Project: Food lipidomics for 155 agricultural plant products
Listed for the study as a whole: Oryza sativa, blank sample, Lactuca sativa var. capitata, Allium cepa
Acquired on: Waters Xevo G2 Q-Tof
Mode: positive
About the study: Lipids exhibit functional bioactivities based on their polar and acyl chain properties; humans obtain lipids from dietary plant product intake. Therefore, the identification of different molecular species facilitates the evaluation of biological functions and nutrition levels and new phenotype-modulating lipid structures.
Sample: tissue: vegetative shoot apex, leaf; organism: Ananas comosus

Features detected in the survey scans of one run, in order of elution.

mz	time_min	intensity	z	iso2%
791.5481	3.66	4.9e2	-	-
167.0389	3.66	4.8e2	-	-
567.4137	3.70	1.9e3	-	-
574.4967	3.74	1.3e3	-	-
584.4178	3.74	1.1e3	-	-
774.5211	3.74	7.0e2	-	-
878.5742	3.77	1.7e3	-	-
759.5225	3.77	1.1e3	-	-
880.5975	3.77	1.1e3	-	-
797.5863	3.77	9.3e2	-	-
820.5893	3.81	2.1e3	-	-
858.5929	3.81	4.7e2	-	-
1541.0810	3.84	1.7e3	-	-
719.5431	3.84	8.8e2	-	-
802.6087	3.84	5.2e2	-	-
884.5852	3.88	1.1e3	-	-
790.5552	3.88	8.7e2	-	-
752.5420	3.88	8.5e2	-	-
334.2662	3.92	9.4e2	-	-
798.5761	3.95	1.6e3	-	-
608.4343	3.95	1.1e3	-	-
850.5916	3.95	1.1e3	-	-
703.5012	3.99	2.1e3	-	-
724.5056	3.99	1.4e3	-	-
1455.0522	3.99	6.2e2	-	-
523.4701	4.02	1.8e3	-	-
1565.1351	4.02	1.7e3	-	-
593.0925	4.06	1.3e3	-	-
713.5112	4.09	1.7e3	-	-
692.5213	4.09	7.2e2	-	-
824.6026	4.09	4.7e2	-	-
754.5425	4.13	1.7e3	-	-
190.9616	4.13	5.7e2	-	-
1472.0819	4.17	1.1e3	-	-
1005.2057	4.20	1.9e3	-	-
1540.1302	4.20	1.9e3	-	-
982.6880	4.24	1.9e3	-	-
184.0734	4.24	6.6e2	-	-
1459.0676	4.27	2.1e3	-	-
712.4907	4.27	7.0e2	-	-
705.5267	4.31	2.1e3	-	-
689.5022	4.31	1.0e3	-	-
785.4792	4.34	2.2e3	-	-
697.4774	4.34	9.1e2	-	-
551.5105	4.34	8.5e2	-	-
568.4232	4.34	6.9e2	-	-
974.6738	4.38	8.9e2	-	-
815.6133	4.42	1.8e3	-	-
765.6165	4.42	6.9e2	-	-
761.4608	4.49	1.5e3	-	-
802.6054	4.49	8.3e2	-	-
830.6154	4.49	5.9e2	-	-
1530.1844	4.52	1.8e3	-	-
758.4404	4.52	3.6e2	-	-
790.6231	4.56	1.6e3	-	-
1520.1677	4.56	9.0e2	1	-
809.5861	4.56	8.6e2	-	-
1531.1113	4.56	6.3e2	-	-
427.3767	4.56	3.7e2	-	-
691.5081	4.59	1.8e3	1	-
1546.1879	4.59	1.7e3	-	-
1573.1855	4.59	1.2e3	-	-
819.6502	4.59	8.2e2	-	-
742.5567	4.59	6.3e2	-	-
716.5104	4.63	2.2e3	1	-
735.5717	4.63	1.1e3	-	-
688.5000	4.63	7.3e2	-	-
719.5501	4.66	1.0e3	-	-
747.5502	4.66	8.2e2	-	-
673.4694	4.66	7.6e2	1	-
453.4648	4.66	7.4e2	-	-
731.5320	4.66	6.9e2	-	-
780.5425	4.69	2.2e3	-	-
780.5753	4.69	1.8e3	-	-
732.5413	4.69	1.3e3	-	-
907.5023	4.72	1.3e3	-	-
721.6218	4.72	1.1e3	-	-
808.5884	4.72	4.2e2	-	-
767.6224	4.76	1.5e3	-	-
693.5034	4.76	3.6e2	-	-
734.6361	4.79	4.9e2	-	-
171.1488	4.79	4.1e2	-	-
573.4906	4.83	1.3e3	1	-
149.0245	4.83	7.5e2	-	-
765.6005	4.83	6.7e2	-	-
688.4735	4.83	5.9e2	-	-
561.4948	4.83	4.0e2	-	-
990.6983	4.86	2.1e3	-	-
662.5732	4.86	1.5e3	1	-
992.7092	4.86	1.2e3	-	-
747.6043	4.86	1.1e3	-	-
756.5589	4.86	1.1e3	-	-
677.5987	4.86	8.1e2	-	-
677.5633	4.86	6.3e2	-	-
392.2896	4.86	5.3e2	-	-
763.5991	4.89	1.3e3	-	-
646.5029	4.89	6.9e2	-	-
691.5305	4.89	3.7e2	-	-
705.6205	4.91	1.2e3	-	-
887.5727	4.94	1.8e3	-	-
631.5756	4.94	1.2e3	-	-
700.6084	4.94	1.2e3	-	-
593.5167	4.94	8.7e2	-	-
672.5629	4.94	6.6e2	-	-
763.6141	4.94	5.5e2	-	-
766.6363	4.94	4.2e2	-	-
706.6602	4.94	4.2e2	-	-
884.5481	4.94	3.6e2	-	-
822.6553	4.97	1.7e3	1	-
621.9819	4.97	1.2e3	-	-
801.6448	4.97	1.1e3	-	-
169.1366	4.97	5.2e2	-	-
482.5090	4.99	1.1e3	-	-
188.9578	4.99	9.9e2	-	-
699.5852	4.99	8.2e2	-	-
622.5395	5.01	1.6e3	-	-
977.7699	5.01	1.3e3	-	-
190.9580	5.01	8.9e2	-	-
681.6161	5.01	8.9e2	-	-
692.5445	5.01	6.3e2	-	-
816.6481	5.03	1.3e3	1	-
762.6350	5.03	8.8e2	-	-
170.1299	5.03	7.8e2	-	-
693.5310	5.03	7.1e2	-	-
846.6701	5.03	4.7e2	-	-
664.6128	5.06	2.1e3	-	-
772.5652	5.06	1.4e3	1	-
844.6041	5.06	1.3e3	-	-
909.5301	5.06	7.4e2	-	-
670.5537	5.06	5.3e2	-	-
639.5669	5.10	8.0e2	-	-
941.6537	5.10	6.4e2	1	-
971.3362	5.10	5.8e2	-	-
516.4991	5.12	2.1e3	-	-
706.6319	5.12	9.5e2	-	-
149.9294	5.12	8.8e2	-	-
717.5070	5.12	6.8e2	-	-
693.5190	5.12	5.6e2	-	-
957.6707	5.12	4.5e2	-	-
677.5853	5.15	2.0e3	-	-
678.6010	5.15	1.8e3	-	-
498.5229	5.15	1.3e3	-	-
780.8987	5.15	1.0e3	-	-
795.6450	5.15	7.7e2	-	-
673.4891	5.15	5.6e2	-	-
908.5422	5.19	1.3e3	-	-
766.5560	5.19	8.8e2	-	-
751.6704	5.19	8.4e2	-	-
927.3129	5.19	7.2e2	-	-
781.2318	5.19	7.1e2	-	-
551.4127	5.19	6.4e2	-	-
790.6485	5.19	4.9e2	-	-
697.4800	5.19	4.8e2	-	-
907.5265	5.21	1.7e3	1	-
715.5101	5.21	9.5e2	-	-
870.6095	5.21	8.6e2	-	-
311.2589	5.21	4.7e2	-	-
1092.8479	5.24	1.6e3	-	-
569.4345	5.24	7.4e2	-	-
859.6436	5.24	5.4e2	-	-
912.3033	5.24	5.0e2	3	-
766.2087	5.26	1.0e3	-	-
897.9615	5.26	5.8e2	-	-
882.6201	5.26	4.1e2	-	-
751.2092	5.29	1.9e3	-	-
798.6080	5.29	7.3e2	-	-
279.1600	5.29	4.9e2	-	-
828.6527	5.31	1.4e3	1	-
736.5409	5.31	1.4e3	3	-
785.5791	5.31	1.3e3	-	-
798.6469	5.31	4.7e2	-	-
629.5698	5.31	4.1e2	-	-
1048.8244	5.34	1.4e3	-	-
170.1276	5.34	8.1e2	-	-
830.6829	5.34	5.5e2	-	-
554.4387	5.36	6.4e2	-	-
848.9462	5.36	4.9e2	-	-
859.6094	5.36	4.0e2	-	-
656.6135	5.37	2.1e3	-	-
774.6095	5.37	1.9e3	-	-
727.6187	5.37	1.7e3	-	-
501.4309	5.37	1.7e3	-	-
693.5336	5.37	9.2e2	-	-
1073.7761	5.37	8.9e2	-	-
884.6414	5.37	5.5e2	-	-
427.3788	5.37	4.8e2	-	-
128.1068	5.37	3.9e2	-	-
521.5279	5.40	1.6e3	-	-
641.5894	5.40	1.2e3	-	-
802.6789	5.40	7.0e2	-	-
707.1890	5.42	1.9e3	-	-
707.8528	5.42	1.7e3	-	-
728.6455	5.42	1.4e3	-	-
149.0226	5.42	1.1e3	-	-
522.5233	5.42	5.1e2	-	-
1167.8370	5.42	3.6e2	-	-
684.6478	5.44	2.2e3	-	-
531.4392	5.44	2.2e3	-	-
1052.2651	5.44	1.7e3	-	-
728.6334	5.44	1.5e3	-	-
